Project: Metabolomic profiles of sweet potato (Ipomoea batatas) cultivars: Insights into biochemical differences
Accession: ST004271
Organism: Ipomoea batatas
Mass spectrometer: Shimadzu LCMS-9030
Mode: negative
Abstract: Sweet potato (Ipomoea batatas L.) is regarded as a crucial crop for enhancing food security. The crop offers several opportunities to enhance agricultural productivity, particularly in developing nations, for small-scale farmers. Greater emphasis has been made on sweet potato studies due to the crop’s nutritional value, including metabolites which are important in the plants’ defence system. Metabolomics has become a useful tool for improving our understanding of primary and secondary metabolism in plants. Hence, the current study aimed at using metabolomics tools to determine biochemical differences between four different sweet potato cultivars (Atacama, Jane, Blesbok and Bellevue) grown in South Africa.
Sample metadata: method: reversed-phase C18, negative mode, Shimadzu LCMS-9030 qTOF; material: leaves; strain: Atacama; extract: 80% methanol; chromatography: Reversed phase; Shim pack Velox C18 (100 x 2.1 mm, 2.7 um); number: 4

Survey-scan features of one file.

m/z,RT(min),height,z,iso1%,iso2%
486.2203,0.60,3.1e3,1,26,-
395.0608,0.60,3.1e3,1,19,-
105.0190,0.60,2.2e3,-,-,-
491.1633,0.60,2.2e3,-,-,-
477.1463,0.60,1.9e3,-,-,-
445.1565,0.60,1.8e3,-,-,-
451.0186,0.60,1.6e3,-,-,-
131.0347,0.60,1.5e3,-,-,-
365.0495,0.60,1.4e3,-,-,-
617.1353,0.60,1.2e3,-,-,-
135.0296,0.60,1.2e3,-,-,-
149.0452,0.60,3.4e3,-,-,-
437.0713,0.60,2.6e3,-,-,-
607.1073,0.60,2.0e3,-,-,-
277.0334,0.60,1.9e3,-,-,-
513.1161,0.60,1.3e3,-,-,-
289.0699,0.60,1.3e3,-,-,-
478.1425,0.61,2.5e3,-,-,-
431.1421,0.61,2.2e3,-,-,-
291.0490,0.61,3.7e3,-,-,-
415.0424,0.61,2.3e3,-,-,-
488.1634,0.61,2.2e3,-,-,-
353.1091,0.62,2.7e3,-,-,-
454.1068,0.62,2.0e3,-,-,-
597.1533,0.62,1.5e3,-,-,-
191.5708,0.62,1.4e3,-,-,-
695.2265,0.62,1.3e3,-,-,-
609.1050,0.62,1.2e3,-,-,-
363.0341,0.62,4.0e3,-,-,-
347.0598,0.62,2.3e3,-,-,-
177.0403,0.62,1.7e3,-,-,-
533.9152,0.62,1.4e3,-,-,-
191.4764,0.62,1.4e3,-,-,-
208.0544,0.62,1.9e3,-,-,-
191.3281,0.62,1.7e3,-,-,-
508.1608,0.62,1.2e3,-,-,-
475.1316,0.63,3.9e3,1,30,-
489.1828,0.63,3.7e3,-,-,-
191.3820,0.63,2.4e3,-,-,-
273.0383,0.63,1.2e3,-,-,-
